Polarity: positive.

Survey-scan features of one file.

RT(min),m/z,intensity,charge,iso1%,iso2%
15.97,584.616,5.7e1,-,-,-
15.97,413.287,5.3e1,-,-,-
15.97,610.181,4.4e1,-,-,-
15.98,453.412,1.2e2,-,-,-
15.98,465.416,1.2e2,-,-,-
15.98,640.573,1.0e2,-,-,-
15.98,408.363,8.0e1,-,-,-
15.98,710.637,7.5e1,-,-,-
15.98,407.340,7.5e1,-,-,-
15.98,352.315,7.0e1,-,-,-
15.98,716.694,6.3e1,-,-,-
15.98,500.519,6.2e1,-,-,-
15.98,680.705,5.5e1,-,-,-
15.99,542.450,1.8e2,-,-,-
15.99,526.438,1.6e2,-,-,-
15.99,495.469,1.6e2,-,-,-
15.99,626.558,1.4e2,-,-,-
15.99,557.470,1.2e2,-,-,-
15.99,627.553,1.0e2,-,-,-
15.99,692.688,8.5e1,-,-,-
15.99,353.295,8.3e1,-,-,-
15.99,617.434,7.9e1,-,-,-
15.99,514.534,7.4e1,-,-,-
15.99,394.349,6.6e1,-,-,-
16.00,589.547,1.7e2,-,-,-
16.00,438.392,1.7e2,-,-,-
16.00,626.569,1.6e2,-,-,-
16.00,441.385,1.3e2,-,-,-
16.00,617.581,1.2e2,-,-,-
16.00,702.554,1.1e2,-,-,-
16.00,377.304,8.9e1,-,-,-
16.00,726.647,8.5e1,-,-,-
16.00,415.313,7.1e1,-,-,-
16.00,680.594,6.0e1,-,-,-
16.00,413.378,5.9e1,-,-,-
16.00,313.246,5.5e1,-,-,-
16.01,598.530,1.7e2,-,-,-
16.01,623.290,1.4e2,1,47,-
16.01,366.325,1.2e2,-,-,-
16.01,501.414,1.1e2,-,-,-
16.01,696.628,9.8e1,-,-,-
16.01,651.663,9.6e1,-,-,-
16.01,540.440,8.9e1,-,-,-
16.01,665.670,7.3e1,-,-,-
16.01,371.290,7.0e1,-,-,-
16.01,622.281,6.5e1,-,-,-
16.01,624.285,6.4e1,-,-,-
16.02,642.583,1.8e2,-,-,-
16.02,533.488,1.5e2,-,-,-
16.02,568.462,8.1e1,-,-,-
16.02,354.302,7.5e1,-,-,-
16.02,921.713,5.9e1,-,-,-
16.02,481.345,5.2e1,-,-,-
16.03,662.649,1.8e2,-,-,-
16.03,672.634,1.3e2,-,-,-
16.03,467.439,1.1e2,-,-,-
16.03,357.273,8.8e1,-,-,-
16.03,555.460,8.6e1,-,-,-
16.03,677.669,8.3e1,-,-,-
16.03,616.450,6.4e1,-,-,-
16.03,497.377,5.1e1,-,-,-
16.03,728.689,4.9e1,-,-,-
16.03,339.278,4.6e1,-,-,-
16.03,561.513,1.8e2,-,-,-
16.03,426.400,1.5e2,-,-,-
16.03,476.419,1.4e2,-,-,-
16.03,459.365,1.2e2,-,-,-
16.03,559.502,1.2e2,-,-,-
16.03,704.692,8.4e1,-,-,-
16.03,446.363,8.0e1,-,-,-
16.03,465.337,7.9e1,-,-,-
16.03,497.388,7.6e1,-,-,-
16.03,556.589,7.4e1,-,-,-
16.03,631.498,6.8e1,-,-,-
16.03,486.502,6.3e1,-,-,-
16.03,673.646,5.9e1,-,-,-
16.03,710.646,5.4e1,-,-,-
16.03,341.289,5.1e1,-,-,-
16.03,428.414,5.0e1,-,-,-
16.04,420.351,6.4e1,-,-,-
16.04,667.693,4.9e1,-,-,-
16.04,701.679,4.2e1,-,-,-
16.05,487.391,1.4e2,-,-,-
16.05,609.615,1.3e2,-,-,-
16.05,427.393,1.1e2,-,-,-
16.05,141.966,9.3e1,-,-,-
16.05,380.333,8.0e1,-,-,-
16.05,367.310,7.3e1,-,-,-
16.05,431.342,6.0e1,-,-,-
16.05,713.635,5.9e1,-,-,-
16.05,142.996,4.3e1,-,-,-
16.05,705.705,4.2e1,-,-,-
16.06,571.481,1.6e2,-,-,-
16.06,644.614,1.4e2,-,-,-
16.06,569.583,1.3e2,-,-,-
16.06,516.447,1.2e2,-,-,-
16.06,670.602,1.2e2,-,-,-
16.06,654.599,1.2e2,-,-,-
16.06,613.542,1.1e2,-,-,-
16.06,556.580,1.0e2,-,-,-
